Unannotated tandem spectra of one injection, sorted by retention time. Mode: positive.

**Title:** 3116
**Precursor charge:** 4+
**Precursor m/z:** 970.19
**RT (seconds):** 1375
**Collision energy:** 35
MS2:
918.86(41)
923.41(66)
944.44(31)
945.32(32)
1186.69(32)
1192.59(42)
1201.16(78)
1201.80(100)
1249.70(33)
1259.33(44)

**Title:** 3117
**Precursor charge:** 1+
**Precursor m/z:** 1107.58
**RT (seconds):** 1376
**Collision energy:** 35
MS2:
403.46(15)
421.30(59)
423.46(13)
439.34(58)
457.16(26)
579.33(16)
597.32(40)
615.15(100)
945.13(20)
955.40(18)

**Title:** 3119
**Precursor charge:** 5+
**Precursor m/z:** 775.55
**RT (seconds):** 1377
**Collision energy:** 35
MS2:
927.13(14)
930.23(6)
936.69(20)
937.47(30)
940.69(10)
941.51(7)
942.30(6)
944.94(100)
945.80(32)
951.97(35)

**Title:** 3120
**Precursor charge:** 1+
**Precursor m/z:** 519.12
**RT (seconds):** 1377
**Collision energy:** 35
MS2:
271.11(100)
272.12(14)
433.07(5)

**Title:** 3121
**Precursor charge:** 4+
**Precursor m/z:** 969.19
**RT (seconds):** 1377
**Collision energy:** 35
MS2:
923.16(49)
923.96(25)
939.59(24)
945.25(38)
951.94(27)
1139.28(22)
1186.69(28)
1192.27(24)
1201.77(100)
1260.01(18)

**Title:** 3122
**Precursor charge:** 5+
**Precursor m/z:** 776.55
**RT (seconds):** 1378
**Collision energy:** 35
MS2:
927.01(8)
927.72(7)
936.76(29)
937.45(14)
938.30(5)
941.69(8)
944.51(19)
945.24(100)
951.56(16)
952.32(22)

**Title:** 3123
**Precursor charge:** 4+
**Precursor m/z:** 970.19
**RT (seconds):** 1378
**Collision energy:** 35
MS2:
923.19(92)
944.71(19)
951.35(18)
1192.27(34)
1201.03(42)
1201.77(100)
1202.63(18)
1250.22(20)
1259.30(21)
1260.13(31)

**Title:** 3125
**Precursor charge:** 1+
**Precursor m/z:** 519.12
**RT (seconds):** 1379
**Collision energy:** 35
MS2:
271.14(100)
272.17(14)
433.10(6)

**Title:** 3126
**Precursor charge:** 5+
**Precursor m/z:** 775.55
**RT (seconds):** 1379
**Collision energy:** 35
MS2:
926.89(5)
927.56(5)
936.86(26)
937.62(15)
940.87(5)
941.62(11)
944.43(15)
945.24(100)
951.44(5)
952.12(21)

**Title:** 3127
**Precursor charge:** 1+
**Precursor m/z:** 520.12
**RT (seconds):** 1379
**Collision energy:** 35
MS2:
271.15(100)
272.20(17)
433.09(5)

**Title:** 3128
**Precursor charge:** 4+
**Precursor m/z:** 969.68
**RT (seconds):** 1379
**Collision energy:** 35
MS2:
923.16(72)
936.96(21)
945.27(17)
1138.97(16)
1139.97(25)
1192.07(39)
1201.35(100)
1202.34(43)
1259.44(32)
1269.42(18)

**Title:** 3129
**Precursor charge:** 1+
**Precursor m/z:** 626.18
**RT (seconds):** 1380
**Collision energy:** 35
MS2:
177.13(12)
395.28(19)
411.11(19)
413.25(48)
414.46(21)
415.10(19)
591.03(100)
593.41(13)
607.36(82)
608.40(37)

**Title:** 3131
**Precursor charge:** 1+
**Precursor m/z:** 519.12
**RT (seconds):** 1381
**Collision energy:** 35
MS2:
271.16(100)
272.13(14)
433.12(5)

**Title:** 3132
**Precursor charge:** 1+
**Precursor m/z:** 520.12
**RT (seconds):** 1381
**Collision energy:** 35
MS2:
271.11(100)
272.11(15)
433.05(6)

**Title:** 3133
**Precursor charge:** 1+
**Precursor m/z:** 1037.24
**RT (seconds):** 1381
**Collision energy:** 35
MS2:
477.09(6)
519.11(100)
813.40(4)
879.26(7)
970.12(25)
1017.45(5)

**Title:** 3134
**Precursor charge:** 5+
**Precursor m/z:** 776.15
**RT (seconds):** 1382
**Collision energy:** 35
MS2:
750.26(5)
927.18(10)
936.88(31)
937.53(16)
941.40(15)
944.35(15)
945.07(100)
945.99(12)
951.53(18)
952.18(19)

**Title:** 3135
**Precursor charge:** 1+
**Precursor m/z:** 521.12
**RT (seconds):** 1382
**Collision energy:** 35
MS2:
271.16(100)
272.12(18)
433.05(5)

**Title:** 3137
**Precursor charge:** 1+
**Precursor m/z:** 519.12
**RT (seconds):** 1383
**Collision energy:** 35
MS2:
271.13(100)
272.12(14)
433.04(5)

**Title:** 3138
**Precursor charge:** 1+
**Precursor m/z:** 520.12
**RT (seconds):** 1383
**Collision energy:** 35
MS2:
271.07(100)
272.11(16)
433.02(5)

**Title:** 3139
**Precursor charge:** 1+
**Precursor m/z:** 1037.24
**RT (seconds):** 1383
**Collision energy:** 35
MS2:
486.53(5)
519.23(100)
788.29(6)

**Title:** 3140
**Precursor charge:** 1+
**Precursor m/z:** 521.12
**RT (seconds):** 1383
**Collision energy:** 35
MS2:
271.07(100)
272.11(20)
433.06(6)

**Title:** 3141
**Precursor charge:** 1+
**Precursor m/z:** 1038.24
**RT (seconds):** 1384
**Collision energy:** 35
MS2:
519.12(100)

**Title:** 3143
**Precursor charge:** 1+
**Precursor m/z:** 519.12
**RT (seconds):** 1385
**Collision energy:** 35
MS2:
271.10(100)
272.14(13)
433.04(5)

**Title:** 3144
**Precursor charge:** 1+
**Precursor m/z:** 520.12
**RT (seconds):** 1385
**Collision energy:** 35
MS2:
271.10(100)
272.12(15)
433.11(5)

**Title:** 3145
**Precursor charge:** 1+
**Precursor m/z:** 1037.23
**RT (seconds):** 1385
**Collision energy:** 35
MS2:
519.20(100)
722.48(9)
1016.25(5)

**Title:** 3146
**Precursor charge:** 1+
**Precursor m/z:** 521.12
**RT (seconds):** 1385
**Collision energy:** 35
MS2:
271.14(100)
272.14(18)
433.05(6)

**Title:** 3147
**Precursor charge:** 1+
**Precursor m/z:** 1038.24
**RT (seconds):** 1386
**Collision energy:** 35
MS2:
519.11(100)

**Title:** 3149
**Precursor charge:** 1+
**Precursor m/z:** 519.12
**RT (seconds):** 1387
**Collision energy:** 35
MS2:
271.14(100)
272.20(14)
433.02(6)

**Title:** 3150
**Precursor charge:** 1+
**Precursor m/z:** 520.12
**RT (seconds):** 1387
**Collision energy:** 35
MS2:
271.15(100)
272.15(16)
433.04(5)

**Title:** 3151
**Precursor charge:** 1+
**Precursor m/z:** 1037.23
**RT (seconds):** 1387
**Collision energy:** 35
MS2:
518.59(5)
519.20(100)
781.56(5)
811.70(6)
946.29(4)
1001.74(5)

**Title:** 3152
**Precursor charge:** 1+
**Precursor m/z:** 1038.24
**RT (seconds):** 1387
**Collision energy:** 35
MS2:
433.05(4)
519.12(100)
520.13(5)
799.25(7)

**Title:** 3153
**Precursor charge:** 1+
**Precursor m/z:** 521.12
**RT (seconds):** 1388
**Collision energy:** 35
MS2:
271.15(100)
272.13(17)
433.03(5)

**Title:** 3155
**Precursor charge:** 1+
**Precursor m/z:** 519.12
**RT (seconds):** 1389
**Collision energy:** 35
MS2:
271.11(100)
272.15(13)
433.05(4)

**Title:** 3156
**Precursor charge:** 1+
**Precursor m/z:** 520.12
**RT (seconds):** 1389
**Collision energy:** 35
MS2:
271.16(100)
272.15(15)
433.10(5)

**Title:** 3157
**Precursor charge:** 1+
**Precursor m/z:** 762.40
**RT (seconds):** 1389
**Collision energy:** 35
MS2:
225.01(16)
275.23(47)
303.10(52)
321.05(100)
338.87(49)
356.43(38)
357.21(63)
501.37(39)
518.96(25)
727.22(13)

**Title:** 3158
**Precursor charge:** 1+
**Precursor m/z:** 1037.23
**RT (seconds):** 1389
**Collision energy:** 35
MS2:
519.13(100)
645.83(12)
654.45(14)
737.54(15)
781.31(14)
786.60(10)
799.01(21)
931.43(13)
933.11(29)
970.10(22)

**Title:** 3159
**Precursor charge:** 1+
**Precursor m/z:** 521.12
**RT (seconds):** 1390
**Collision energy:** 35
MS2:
271.19(100)
272.17(18)
433.06(6)

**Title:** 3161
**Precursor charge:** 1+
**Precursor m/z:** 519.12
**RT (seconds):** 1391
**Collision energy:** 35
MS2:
271.13(100)
272.14(14)
433.02(5)

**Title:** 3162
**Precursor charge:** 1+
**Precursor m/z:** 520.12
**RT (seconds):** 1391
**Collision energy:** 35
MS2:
271.10(100)
272.13(15)

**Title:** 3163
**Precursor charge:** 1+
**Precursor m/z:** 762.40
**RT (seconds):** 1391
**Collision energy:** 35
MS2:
275.37(34)
293.29(9)
303.16(41)
321.20(100)
339.06(52)
357.01(100)
501.14(21)
518.99(23)
564.69(9)
582.95(14)

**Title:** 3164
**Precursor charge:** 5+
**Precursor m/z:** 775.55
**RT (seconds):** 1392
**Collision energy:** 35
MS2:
927.04(7)
936.80(25)
937.53(18)
940.87(7)
941.68(7)
942.39(5)
944.34(6)
945.16(100)
952.01(25)
952.88(5)

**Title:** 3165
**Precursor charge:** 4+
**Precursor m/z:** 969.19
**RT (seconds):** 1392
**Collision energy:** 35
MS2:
918.79(49)
923.16(69)
924.06(29)
940.51(28)
951.76(28)
1139.24(41)
1140.22(25)
1192.00(33)
1201.36(96)
1202.20(100)

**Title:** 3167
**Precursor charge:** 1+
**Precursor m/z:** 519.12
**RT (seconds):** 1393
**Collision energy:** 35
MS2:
271.10(100)
272.11(11)

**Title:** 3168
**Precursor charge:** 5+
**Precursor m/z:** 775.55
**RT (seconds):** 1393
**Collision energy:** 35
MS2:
749.86(7)
927.16(17)
936.68(29)
937.40(43)
941.05(13)
941.75(16)
944.77(100)
945.48(88)
951.59(13)
952.22(26)

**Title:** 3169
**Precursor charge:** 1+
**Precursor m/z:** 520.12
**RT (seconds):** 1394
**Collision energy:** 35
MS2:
271.14(100)
272.12(15)
273.10(9)
433.03(5)

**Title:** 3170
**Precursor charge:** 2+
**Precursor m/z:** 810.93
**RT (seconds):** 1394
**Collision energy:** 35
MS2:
666.16(18)
680.13(58)
681.07(9)
722.67(18)
736.67(100)
737.57(17)
788.60(10)
1065.49(12)
1164.59(21)
1165.56(13)

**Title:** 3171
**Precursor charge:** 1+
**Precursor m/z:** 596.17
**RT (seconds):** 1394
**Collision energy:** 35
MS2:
177.09(28)
367.06(14)
385.12(29)
411.03(13)
560.91(100)
578.63(14)

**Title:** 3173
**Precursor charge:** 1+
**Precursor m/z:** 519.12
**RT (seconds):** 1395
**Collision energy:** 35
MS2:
271.15(100)
272.23(14)
433.03(5)

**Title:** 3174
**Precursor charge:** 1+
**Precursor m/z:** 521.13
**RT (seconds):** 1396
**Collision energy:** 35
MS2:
271.14(100)
272.13(17)
273.11(58)
315.14(5)
381.08(4)
433.02(6)
485.02(4)
503.09(7)

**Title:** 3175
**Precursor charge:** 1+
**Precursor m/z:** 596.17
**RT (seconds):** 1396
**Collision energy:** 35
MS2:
177.15(30)
367.17(12)
385.03(28)
411.08(14)
560.27(14)
560.94(100)
578.48(18)

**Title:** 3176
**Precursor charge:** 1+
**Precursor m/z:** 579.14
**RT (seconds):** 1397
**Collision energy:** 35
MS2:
177.11(50)
273.24(70)
367.28(43)
385.24(20)
542.79(24)
547.31(19)
549.46(91)
550.52(29)
560.81(100)
569.73(23)

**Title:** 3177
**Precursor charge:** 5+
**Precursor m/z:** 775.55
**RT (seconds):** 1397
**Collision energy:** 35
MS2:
927.15(11)
937.05(70)
938.06(7)
940.58(7)
941.33(14)
942.09(8)
944.82(100)
945.58(74)
951.94(38)
952.68(10)

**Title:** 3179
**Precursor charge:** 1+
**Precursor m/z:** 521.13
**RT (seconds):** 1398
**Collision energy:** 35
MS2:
271.11(63)
272.30(13)
273.17(100)
274.20(8)
315.26(9)
339.13(4)
381.14(8)
485.11(7)
503.10(10)

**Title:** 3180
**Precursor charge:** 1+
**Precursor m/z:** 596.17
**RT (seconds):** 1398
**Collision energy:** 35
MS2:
177.14(34)
367.15(14)
385.09(30)
411.06(18)
560.24(19)
561.04(100)
577.84(5)
578.69(16)

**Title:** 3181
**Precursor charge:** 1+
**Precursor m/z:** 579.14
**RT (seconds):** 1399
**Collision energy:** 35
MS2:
177.05(88)
195.24(19)
273.19(25)
367.43(93)
385.06(45)
448.36(22)
549.47(100)
560.44(33)
561.08(65)
569.46(35)

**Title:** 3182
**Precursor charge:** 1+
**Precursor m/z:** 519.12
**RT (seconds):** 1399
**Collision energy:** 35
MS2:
271.16(100)
272.14(14)
433.05(4)

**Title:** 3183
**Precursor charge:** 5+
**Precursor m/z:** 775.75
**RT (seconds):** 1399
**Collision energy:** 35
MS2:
927.38(9)
936.42(8)
937.14(36)
938.06(7)
941.36(9)
942.18(9)
944.43(7)
945.15(100)
951.76(14)
952.56(12)

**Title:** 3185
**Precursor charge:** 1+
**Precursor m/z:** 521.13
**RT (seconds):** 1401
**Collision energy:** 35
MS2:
271.17(47)
272.29(12)
273.13(100)
274.20(5)
297.14(7)
315.15(9)
339.13(5)
381.10(6)
485.12(7)
503.14(9)

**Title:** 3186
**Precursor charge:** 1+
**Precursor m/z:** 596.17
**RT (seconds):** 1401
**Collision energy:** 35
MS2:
177.13(25)
367.21(17)
385.16(19)
411.01(19)
560.34(21)
560.99(100)
577.66(5)
578.63(14)

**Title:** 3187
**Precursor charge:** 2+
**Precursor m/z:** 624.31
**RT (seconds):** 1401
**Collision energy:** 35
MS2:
395.29(21)
413.26(47)
460.99(20)
470.27(85)
543.12(45)
551.08(38)
607.38(100)
813.20(27)
939.20(22)
959.06(17)

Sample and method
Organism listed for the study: Glycine max
MS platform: LTQ-FT (Thermo Fisher Scientific)
This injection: organism: Glycine max; cultivar: Tanbakuro; tissue: green seed
Title: Comparison of seed metabolites among soybean varieties
Repository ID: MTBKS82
